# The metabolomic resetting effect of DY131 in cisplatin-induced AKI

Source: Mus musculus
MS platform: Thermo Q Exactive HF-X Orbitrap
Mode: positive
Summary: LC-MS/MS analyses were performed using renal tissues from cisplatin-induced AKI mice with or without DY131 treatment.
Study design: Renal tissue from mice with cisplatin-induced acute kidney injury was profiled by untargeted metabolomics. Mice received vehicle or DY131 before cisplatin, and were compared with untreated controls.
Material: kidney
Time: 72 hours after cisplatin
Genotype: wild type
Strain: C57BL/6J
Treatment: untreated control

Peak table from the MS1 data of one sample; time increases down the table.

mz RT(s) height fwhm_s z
620.1 462 5.3e4 4 -
287.1 462 3.5e4 8 -
319.1 462 3.0e5 5 1
246.1 462 7.3e4 5 -
209.2 462 4.9e4 6 -
497.1 462 2.2e4 5 -
189.1 462 1.5e4 18 -
179.1 462 1.5e4 13 -
420.2 463 2.5e5 5 1
118.1 463 1.9e5 160 -
423.0 463 1.2e5 5 -
298.2 463 1.2e5 10 1
268.1 463 1.1e5 6 -
289.1 463 8.9e4 8 -
192.0 463 8.4e4 8 1
465.1 463 5.6e4 8 -
391.2 463 4.7e4 4 -
265.0 463 4.3e4 5 -
327.1 463 2.9e4 7 -
441.1 463 2.2e4 7 -
511.1 464 1.3e5 4 -
486.0 464 1.3e5 4 -
210.0 464 6.2e4 12 -
212.2 464 4.0e4 9 -
308.1 464 4.0e4 7 -
300.1 465 2.6e5 5 1
202.1 465 2.2e5 5 1
273.1 465 1.6e5 6 -
275.1 465 3.9e4 5 -
306.0 465 2.8e4 5 -
326.2 465 2.2e4 19 -
188.1 465 2.0e4 37 -
107.1 465 1.8e4 35 -
257.1 465 1.6e4 14 -
204.1 466 3.2e5 7 -
186.1 466 1.6e5 7 -
297.1 466 3.2e4 10 -
254.1 466 1.9e4 27 -
324.2 467 1.5e5 7 -
260.0 467 4.7e4 7 -
209.2 467 4.4e4 6 -
719.1 467 3.5e4 5 -
213.1 467 2.0e4 10 -
371.0 468 2.3e5 6 -
380.1 468 2.2e5 5 -
697.1 468 1.9e5 4 1
182.1 468 1.5e5 5 -
322.1 468 9.8e4 7 -
312.1 468 8.7e4 4 -
396.1 468 8.2e4 5 -
706.2 468 7.6e4 7 -
478.1 468 6.2e4 11 -
314.2 468 5.8e4 6 -
387.0 468 5.0e4 6 -
119.1 468 4.4e4 8 -
117.1 468 2.1e4 20 -
294.2 468 1.6e4 7 -
447.1 469 3.3e5 4 -
324.1 469 2.9e5 4 -
337.1 469 7.1e4 33 -
315.1 469 6.3e4 6 -
236.1 469 4.5e4 55 -
369.1 469 4.5e4 9 -
177.1 469 3.6e4 6 -
296.2 469 3.6e4 5 -
286.1 469 2.4e4 8 -
244.1 469 1.6e4 9 -
221.1 469 1.5e4 4 -
584.1 470 1.2e5 7 -
422.0 470 7.3e4 7 -
420.2 470 6.8e4 6 -
428.2 470 5.3e4 4 -
427.0 470 4.4e4 7 -
209.2 471 3.7e4 9 -
302.2 471 3.1e4 13 -
277.1 472 2.8e5 5 1
302.1 472 2.1e5 6 -
313.0 472 1.6e5 5 1
233.0 472 1.5e5 6 -
370.1 472 4.5e4 6 -
344.1 472 2.3e4 6 -
267.1 472 2.3e4 7 -
323.2 472 1.9e4 12 -
505.2 473 3.3e4 4 -
233.1 473 2.9e4 4 -
499.0 473 2.3e4 7 -
229.1 474 5.5e4 6 -
661.1 474 5.1e4 5 -
304.2 474 4.1e4 5 -
309.2 474 1.3e4 7 -
197.1 474 1.2e4 26 -
205.1 475 2.3e5 5 -
486.1 475 1.1e5 5 -
176.0 475 9.0e4 5 -
663.1 475 4.9e4 5 -
201.0 475 3.3e4 11 -
431.2 475 2.8e4 9 -
317.0 475 2.2e4 9 -
281.0 476 8.0e4 9 -
80.0 476 5.6e4 12 -
815.1 476 5.3e4 4 -
212.2 476 4.2e4 9 -
416.9 476 3.8e4 7 -
373.9 476 2.7e4 9 -
421.0 476 1.6e4 8 -
540.2 476 1.3e4 6 -
398.1 476 1.1e4 7 -
430.9 477 1.7e4 8 -
372.1 477 1.6e4 5 -
192.0 478 3.4e5 4 1
631.1 478 1.6e5 4 -
319.1 478 8.1e4 3 -
274.1 478 5.7e4 7 -
302.9 478 3.6e4 9 -
325.1 478 5.0e4 6 -
209.2 478 4.1e4 7 -
483.0 478 4.0e4 4 -
377.1 478 3.6e4 9 -
279.0 478 3.3e4 3 -
296.0 478 2.2e4 5 -
444.1 478 1.9e4 6 -
501.1 478 1.5e4 5 -
415.0 478 1.4e4 6 -
311.2 478 1.3e4 9 -
82.1 479 2.3e5 15 -
288.3 479 2.0e5 21 1
242.0 479 1.3e5 5 -
198.1 479 1.1e5 15 -
80.0 479 7.6e4 22 -
179.1 479 1.8e4 9 -
319.2 480 9.9e4 4 -
450.0 480 5.8e4 4 -
261.1 480 4.2e4 5 -
276.2 480 4.0e4 6 -
269.1 480 1.6e4 10 -
253.1 481 1.6e5 5 -
679.1 481 1.1e5 5 1
119.1 481 4.1e4 6 -
219.1 482 3.2e5 6 1
208.2 482 3.0e5 30 -
380.1 482 1.6e5 4 -
362.0 482 1.1e5 11 -
256.3 482 5.8e4 12 1
569.1 482 3.8e4 4 -
387.1 482 3.1e4 8 -
503.0 482 1.5e4 7 -
155.0 483 3.6e5 6 -
364.1 483 2.8e5 6 1
346.1 483 2.6e5 6 -
194.1 483 1.1e5 83 -
305.1 483 7.8e4 12 -
367.0 483 5.9e4 7 1
244.0 483 4.2e4 12 -
589.0 483 1.6e4 4 -
164.0 484 1.6e5 10 -
424.1 484 8.2e4 5 -
183.1 484 3.2e4 6 -
565.1 484 2.3e4 6 -
490.1 484 1.9e4 8 -
530.8 485 1.4e5 4 -
165.0 485 1.0e5 13 -
531.3 485 4.7e4 4 -
253.1 485 2.1e4 10 -
269.1 485 1.3e4 7 -
321.1 486 1.1e5 10 1
261.2 486 8.8e4 7 -
561.2 486 7.6e4 4 -
281.1 486 3.3e4 7 -
285.1 486 2.5e4 7 -
470.1 486 2.0e4 7 -
138.0 487 7.6e4 10 -
209.2 487 4.2e4 7 -
252.2 487 3.8e4 15 -
444.0 487 3.4e4 8 -
320.1 488 5.6e4 8 -
256.3 488 5.1e4 5 -
228.2 488 4.5e4 26 -
856.1 488 4.0e4 8 -
190.1 488 3.3e4 17 -
260.1 488 2.3e4 6 -
413.0 488 2.1e4 7 -
151.1 488 2.1e4 9 -
312.1 488 1.7e4 17 -
326.2 489 2.4e4 10 -
308.2 489 2.2e4 8 -
352.1 489 2.0e4 7 -
303.0 489 1.8e4 5 -
292.1 490 1.3e5 4 -
212.1 490 5.8e4 11 -
332.2 490 2.4e4 4 -
210.1 490 2.3e4 17 -
291.1 491 3.2e5 5 -
276.1 491 1.5e5 5 -
214.0 491 5.2e4 6 -
200.1 491 3.8e4 29 -
280.2 491 1.8e4 22 -
278.1 492 8.4e4 4 -
227.0 492 5.4e4 7 -
311.1 492 2.4e4 5 -
405.0 492 2.2e4 4 -
